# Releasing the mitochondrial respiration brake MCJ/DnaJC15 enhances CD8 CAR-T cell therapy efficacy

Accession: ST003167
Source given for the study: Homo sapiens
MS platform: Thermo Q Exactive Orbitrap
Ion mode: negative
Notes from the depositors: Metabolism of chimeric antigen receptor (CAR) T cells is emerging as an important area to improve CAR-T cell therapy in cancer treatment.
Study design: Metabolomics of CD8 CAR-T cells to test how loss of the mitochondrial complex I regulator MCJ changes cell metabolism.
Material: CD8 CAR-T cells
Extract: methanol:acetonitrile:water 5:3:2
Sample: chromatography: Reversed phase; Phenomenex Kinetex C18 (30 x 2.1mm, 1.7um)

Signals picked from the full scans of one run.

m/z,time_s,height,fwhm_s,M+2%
184.959,15,7.4e4,3,-
478.955,15,6.9e4,1,-
372.841,15,5.9e4,2,-
172.940,15,5.8e4,2,-
365.034,15,5.7e4,2,-
380.873,15,5.6e4,2,-
299.043,15,5.1e4,2,-
311.024,15,4.9e4,2,-
254.944,15,4.6e4,2,-
490.981,15,4.6e4,1,-
430.799,15,4.2e4,2,-
388.922,15,4.0e4,1,-
207.044,15,3.9e4,2,-
530.926,15,3.9e4,2,-
588.838,15,3.8e4,1,-
433.021,15,3.8e4,2,-
364.877,15,3.7e4,1,-
322.932,15,3.6e4,2,-
380.890,15,3.4e4,2,-
613.090,15,3.3e4,2,-
235.075,15,3.0e4,2,-
428.819,15,3.0e4,1,-
276.054,15,2.9e4,3,-
546.943,15,2.9e4,1,-
438.832,15,2.9e4,3,-
435.012,15,2.8e4,2,-
612.863,15,2.8e4,2,-
504.978,15,2.7e4,2,-
394.888,15,2.7e4,2,-
554.905,15,2.7e4,2,-
670.821,15,2.6e4,2,-
596.870,15,2.5e4,1,-
260.872,15,2.4e4,2,-
154.097,15,2.3e4,3,-
504.839,15,2.3e4,1,-
482.948,15,2.3e4,1,-
250.843,15,2.2e4,2,-
336.947,15,2.2e4,2,-
447.037,15,1.9e4,2,-
394.905,15,1.8e4,2,-
437.008,15,1.6e4,2,-
364.856,15,1.5e4,2,-
100.945,15,1.3e6,2,-
254.926,15,3.4e5,2,-
415.009,15,1.5e5,3,-
180.972,15,1.3e5,2,-
248.960,15,1.3e5,2,-
318.056,15,1.2e5,2,-
262.976,15,1.1e5,2,-
87.007,15,1.1e5,4,-
322.914,15,9.3e4,2,-
472.967,15,6.9e4,2,-
441.054,15,6.4e4,2,-
330.964,15,5.8e4,2,-
474.964,15,5.5e4,2,-
232.944,15,5.5e4,2,-
417.006,15,5.0e4,2,-
455.069,15,4.5e4,2,-
532.923,15,4.3e4,2,-
445.041,15,4.2e4,2,-
555.131,15,4.2e4,2,-
513.028,15,3.9e4,2,-
425.038,15,3.7e4,2,-
284.087,15,3.6e4,2,-
213.049,15,3.4e4,2,-
402.937,15,3.4e4,2,-
496.946,15,3.1e4,2,-
494.949,15,3.1e4,2,-
384.859,15,3.1e4,3,-
328.880,15,3.0e4,2,-
436.990,15,2.9e4,2,-
205.017,15,2.9e4,3,-
503.000,15,2.9e4,2,-
460.896,15,2.5e4,2,-
321.053,15,1.9e4,2,-
617.131,15,1.7e4,2,-
377.085,15,1.7e4,2,-
89.023,15,1.0e7,2,1
112.984,15,2.7e6,2,1
146.982,15,8.6e5,2,-
128.034,15,8.1e5,2,-
157.011,15,4.7e5,2,-
148.979,15,2.7e5,2,-
373.066,15,1.3e5,2,-
268.942,15,1.2e5,2,-
171.026,15,1.1e5,1,-
194.988,15,1.1e5,2,-
117.018,15,1.1e5,2,-
276.992,15,1.0e5,2,-
387.082,15,8.0e4,2,-
334.950,15,7.0e4,3,-
266.963,15,6.2e4,3,-
282.958,15,6.0e4,2,-
344.979,15,5.4e4,2,-
324.922,15,4.7e4,3,-
326.901,15,4.6e4,3,-
336.930,15,4.3e4,2,-
377.053,15,4.3e4,3,-
74.023,15,3.2e4,4,-
392.909,15,3.1e4,2,-
73.028,15,2.6e4,4,-
477.010,15,2.6e4,2,-
447.019,15,2.1e4,2,-
84.989,15,2.0e4,2,-
268.960,15,1.7e4,2,-
127.000,16,2.3e6,2,-
141.016,16,2.1e6,2,-
116.070,16,8.9e5,3,-
319.094,16,3.4e5,3,-
68.994,16,2.6e5,2,-
357.050,16,2.1e5,2,-
88.039,16,1.3e5,5,-
163.839,16,1.0e5,1,-
165.836,16,1.0e5,1,-
114.055,16,1.0e5,4,-
209.004,16,7.7e4,2,-
291.007,16,6.9e4,2,-
258.913,16,6.6e4,4,-
223.019,16,5.3e4,1,-
174.029,16,5.0e4,2,-
184.058,16,4.7e4,2,-
231.063,16,3.2e4,3,-
200.954,16,2.7e4,1,-
246.960,16,2.6e4,4,-
162.964,16,1.8e4,2,-
244.888,16,1.5e4,2,-
173.103,16,2.5e5,3,-
154.061,16,9.5e4,4,-
131.081,16,9.1e4,3,-
154.918,16,6.0e4,2,-
170.832,16,5.8e4,1,-
211.929,16,5.1e4,1,-
157.871,16,5.1e4,4,-
335.068,16,5.0e4,2,-
168.835,16,4.0e4,1,-
186.929,16,3.9e4,2,-
189.863,16,3.9e4,2,-
192.958,16,3.4e4,1,-
176.900,16,3.1e4,2,-
172.829,16,3.0e4,1,-
241.091,16,3.0e4,3,-
210.931,16,2.9e4,2,-
153.923,16,2.6e4,2,-
176.980,16,2.0e4,1,-
213.926,16,2.0e4,1,-
197.913,16,1.6e4,1,-
150.909,16,1.5e4,2,-
140.011,16,1.4e4,4,-
246.947,16,9.1e3,2,-
78.958,17,1.1e6,2,-
96.959,17,1.0e6,2,-
134.893,17,2.7e5,2,-
157.900,17,2.0e5,2,-
145.097,17,1.0e5,3,-
167.020,17,9.0e4,2,-
176.935,17,4.5e4,2,-
209.852,17,4.4e4,2,-
98.954,17,3.9e4,2,-
194.946,17,3.3e4,2,-
175.881,17,2.6e4,2,-
347.040,17,2.2e4,2,-
156.077,17,9.2e3,4,-
262.925,17,7.7e3,3,-
281.895,17,7.2e3,3,-
96.968,17,1.7e6,2,-
178.879,17,3.6e5,4,-
148.043,17,2.2e5,2,-
201.025,17,1.7e5,3,15
180.878,17,1.5e5,4,-
187.009,17,1.4e5,3,16
112.050,17,1.2e5,6,-
173.885,17,5.3e4,2,-
172.993,17,5.0e4,3,-
213.908,17,4.3e4,4,-
212.910,17,3.3e4,4,-
159.014,17,2.9e4,3,-
338.989,17,2.7e4,2,-
351.997,17,2.4e4,2,-
426.022,17,2.2e4,9,-
174.883,17,2.1e4,2,-
111.019,17,2.0e4,3,-
155.902,17,1.8e4,4,-
144.998,17,1.5e4,3,-
199.892,17,1.5e4,4,-
182.874,17,1.4e4,4,-
168.920,17,1.3e4,3,-
214.905,17,1.2e4,4,-
353.995,17,1.1e4,2,-
524.929,17,9.7e3,2,-
154.904,17,9.1e3,4,-
198.894,17,8.6e3,4,-
240.943,17,8.4e3,2,-
402.994,17,8.2e3,3,-
302.963,17,7.8e3,4,-
254.959,17,7.1e3,2,-
159.029,17,4.9e3,3,-
217.002,18,3.6e5,3,-
202.987,18,3.6e5,3,-
188.971,18,1.4e5,3,-
155.873,18,9.1e4,4,-
